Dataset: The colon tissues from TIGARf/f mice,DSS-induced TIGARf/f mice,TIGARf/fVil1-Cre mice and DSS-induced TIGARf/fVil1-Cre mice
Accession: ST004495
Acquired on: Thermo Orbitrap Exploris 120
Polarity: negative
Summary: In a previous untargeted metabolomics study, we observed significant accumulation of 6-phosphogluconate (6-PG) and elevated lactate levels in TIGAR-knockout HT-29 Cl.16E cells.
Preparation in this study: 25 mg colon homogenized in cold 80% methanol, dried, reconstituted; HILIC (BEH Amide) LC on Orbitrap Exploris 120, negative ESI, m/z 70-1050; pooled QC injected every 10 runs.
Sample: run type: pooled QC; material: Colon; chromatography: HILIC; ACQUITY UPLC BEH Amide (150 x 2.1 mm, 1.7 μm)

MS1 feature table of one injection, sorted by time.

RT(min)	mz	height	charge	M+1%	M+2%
7.45	223.020	7.5e4	-	-	-
7.45	305.023	5.7e4	1	10	-
7.45	382.100	4.4e4	1	16	-
7.45	387.026	3.3e4	-	-	-
7.45	381.009	2.3e4	-	-	-
7.47	345.028	3.8e4	1	11	-
7.48	301.065	5.6e4	1	10	-
7.48	376.090	5.1e4	2	29	-
7.48	323.047	3.5e4	-	-	-
7.48	240.063	3.2e4	-	-	-
7.48	280.055	2.1e4	-	-	-
7.49	236.015	2.7e5	-	-	-
7.49	154.012	1.7e5	-	-	-
7.49	238.990	8.8e4	-	-	-
7.49	258.073	8.6e4	1	10	-
7.49	251.989	7.5e4	-	-	-
7.49	325.006	2.2e4	-	-	-
7.50	331.014	1.3e5	1	9	-
7.50	309.032	9.0e4	1	10	-
7.50	346.987	5.2e4	-	-	-
7.50	214.083	2.9e4	-	-	-
7.51	239.115	1.7e5	1	11	-
7.51	229.998	7.0e4	1	7	-
7.51	182.043	6.5e4	-	-	-
7.52	324.093	2.2e4	-	-	-
7.52	198.017	1.4e5	1	5	-
7.52	219.999	2.4e4	-	-	-
7.53	211.971	4.6e4	-	-	-
7.53	249.967	4.4e4	-	-	-
7.53	312.001	3.3e4	-	-	-
7.54	247.971	1.1e5	-	-	-
7.55	394.005	2.1e4	-	-	-
7.55	254.991	8.9e4	1	7	-
7.56	318.018	7.4e4	-	-	-
7.56	274.104	2.2e4	-	-	-
7.56	225.099	9.3e4	1	11	-
7.56	320.994	2.3e4	-	-	-
7.57	254.962	2.4e4	-	-	-
7.57	347.002	2.2e4	1	19	42
7.58	333.992	2.4e4	-	-	-
7.61	258.038	9.0e4	1	8	-
7.61	272.089	3.8e4	-	-	-
7.61	307.115	1.1e5	1	12	-
7.64	304.115	4.2e4	1	13	-
7.66	279.567	4.5e4	2	24	-
7.66	300.120	6.5e4	1	8	-
7.68	377.113	1.1e5	1	16	-
7.68	243.099	2.9e4	-	-	-
7.71	261.989	3.5e4	-	-	-
7.75	302.045	5.7e4	1	13	-
7.76	356.146	1.9e5	1	15	3
7.76	313.931	3.6e4	-	-	-
7.78	323.029	2.4e5	1	10	3
7.79	282.038	3.5e4	-	-	-
7.79	156.960	3.4e4	-	-	-
7.79	236.987	2.5e4	-	-	-
7.80	203.087	1.1e5	-	-	-
7.80	219.051	1.1e5	1	10	-
7.80	321.130	2.9e4	1	14	-
7.80	173.009	2.5e4	-	-	-
7.80	200.950	2.3e4	-	-	-
7.80	274.104	8.1e4	1	9	-
7.80	336.037	2.3e4	-	-	-
7.81	398.123	1.0e5	-	-	-
7.81	164.021	3.7e4	-	-	-
7.81	248.002	2.9e4	-	-	-
7.83	245.114	5.8e4	1	11	-
7.84	361.066	1.6e5	-	-	-
7.84	229.083	2.6e4	1	23	-
7.87	338.040	3.9e4	-	-	-
7.88	313.931	4.1e4	-	-	-
7.89	285.923	3.1e4	-	-	-
7.91	161.914	8.4e4	-	-	-
7.91	203.068	3.8e4	-	-	-
7.91	325.071	2.8e4	-	-	-
7.91	258.073	2.3e4	-	-	-
7.91	304.061	2.2e4	-	-	-
7.92	290.968	1.0e5	1	7	-
7.92	159.011	8.7e4	-	-	-
7.92	393.072	7.1e4	-	-	-
7.92	157.051	4.1e4	-	-	-
7.92	380.015	4.0e4	-	-	-
7.92	301.033	3.7e4	-	-	-
7.92	327.002	3.7e4	-	-	-
7.92	290.088	3.7e4	-	-	-
7.92	188.963	3.5e4	-	-	-
7.92	370.038	3.2e4	-	-	-
7.92	305.045	3.2e4	-	-	-
7.92	325.033	3.1e4	-	-	-
7.92	200.945	1.9e5	1	9	5
7.92	156.960	1.9e5	-	-	-
7.92	236.953	1.8e5	-	-	-
7.92	260.873	1.8e5	-	-	-
7.92	314.965	1.6e5	-	-	-
7.92	288.950	1.5e5	-	-	-
7.92	192.911	1.4e5	-	-	-
7.92	196.903	1.3e5	-	-	-
7.92	158.939	1.3e5	-	-	-
7.92	279.035	1.1e5	-	-	-
7.92	240.871	1.0e5	-	-	-
7.92	238.892	9.3e4	-	-	-
7.92	330.997	9.3e4	-	-	-
7.92	336.859	8.4e4	-	-	-
7.92	300.049	8.4e4	1	11	-
7.92	276.847	8.0e4	-	-	-
7.92	176.895	7.5e4	-	-	-
7.92	268.974	7.4e4	-	-	-
7.92	238.870	7.3e4	-	-	-
7.92	237.871	7.2e4	-	-	-
7.92	298.130	7.2e4	-	-	-
7.92	244.940	6.8e4	-	-	-
7.92	181.938	6.5e4	-	-	-
7.92	358.839	6.4e4	-	-	-
7.92	273.883	6.1e4	-	-	-
7.92	234.872	5.7e4	-	-	-
7.92	218.942	4.6e4	-	-	-
7.92	276.931	4.5e4	-	-	-
7.92	242.873	4.4e4	-	-	-
7.92	342.876	4.0e4	-	-	-
7.92	379.050	4.0e4	2	29	-
7.92	239.871	3.6e4	-	-	-
7.92	191.020	3.6e4	-	-	-
7.92	374.814	3.4e4	-	-	-
7.92	171.911	3.3e4	-	-	-
7.92	380.822	3.2e4	-	-	-
7.92	325.185	3.1e4	-	-	-
7.92	232.883	3.0e4	-	-	-
7.92	300.039	3.0e4	-	-	-
7.92	162.893	3.0e4	-	-	-
7.92	198.955	3.0e4	-	-	-
7.92	317.140	2.9e4	-	-	-
7.92	339.199	2.8e4	-	-	-
7.92	373.043	2.7e4	-	-	-
7.92	314.930	2.7e4	-	-	-
7.92	274.880	2.6e4	-	-	-
7.92	237.952	2.5e4	-	-	-
7.92	254.865	2.3e4	-	-	-
7.92	311.169	2.2e4	-	-	-
7.92	251.980	2.1e4	-	-	-
7.93	282.948	1.0e5	-	-	-
7.93	334.126	5.9e4	1	12	-
7.93	298.922	3.9e4	-	-	-
7.93	364.951	2.4e4	-	-	-
7.97	305.023	4.9e4	-	-	-
7.98	266.088	2.5e4	1	17	-
7.98	263.013	2.2e4	-	-	-
7.98	223.020	6.5e4	-	-	-
7.98	232.925	4.9e4	-	-	-
7.98	387.026	3.1e4	-	-	-
7.98	246.981	2.3e4	-	-	-
7.99	347.039	1.5e5	1	11	-
8.01	241.012	4.1e4	1	8	-
8.02	315.081	2.9e4	-	-	-
8.05	352.045	3.7e4	1	13	-
8.05	317.099	2.4e5	1	13	-
8.05	219.051	2.0e5	1	9	-
8.05	189.052	1.8e5	1	7	-
8.05	157.014	8.2e4	-	-	-
8.05	175.025	8.0e4	-	-	-
8.05	236.988	7.6e4	-	-	-
8.05	198.918	5.2e4	-	-	-
8.05	173.009	3.6e4	-	-	-
8.05	288.006	2.9e4	-	-	-
8.05	157.051	2.9e4	-	-	-
8.05	171.911	2.8e4	-	-	-
8.05	306.077	2.8e4	-	-	-
8.05	311.977	2.8e4	-	-	-
8.05	181.947	2.7e4	-	-	-
8.05	289.986	2.4e4	-	-	-
8.05	279.035	2.1e4	-	-	-
8.07	351.969	9.0e4	1	5	-
8.07	247.984	7.8e4	1	6	6
8.07	156.960	4.9e4	-	-	-
8.07	307.997	4.5e4	-	-	-
8.07	189.989	4.5e4	-	-	-
8.07	329.988	3.6e4	-	-	-
8.07	214.000	3.5e4	-	-	-
8.07	200.950	3.0e4	-	-	-
8.07	176.936	2.3e4	-	-	-
8.07	198.959	2.2e4	-	-	-
8.07	367.943	2.1e4	-	-	-
8.08	253.993	1.1e5	-	-	-
8.08	337.083	3.6e4	-	-	-
8.08	296.003	2.5e4	-	-	-
8.08	335.996	8.4e4	1	7	-
8.08	314.014	8.0e4	-	-	-
8.08	163.937	4.5e4	-	-	-
8.08	269.966	2.9e4	-	-	-
8.09	227.940	2.6e4	-	-	-
8.10	282.558	3.1e4	-	-	-
8.10	217.992	3.1e4	-	-	-
8.10	316.988	2.3e4	-	-	-
8.12	325.031	3.1e4	-	-	-
8.13	364.081	2.9e4	1	15	-
8.13	322.045	4.5e4	1	12	-
8.16	271.057	1.1e5	1	10	-
8.16	289.068	4.1e4	-	-	-
8.18	354.061	1.4e5	1	12	4
8.18	397.103	2.5e4	-	-	-
8.18	376.043	2.2e4	-	-	-
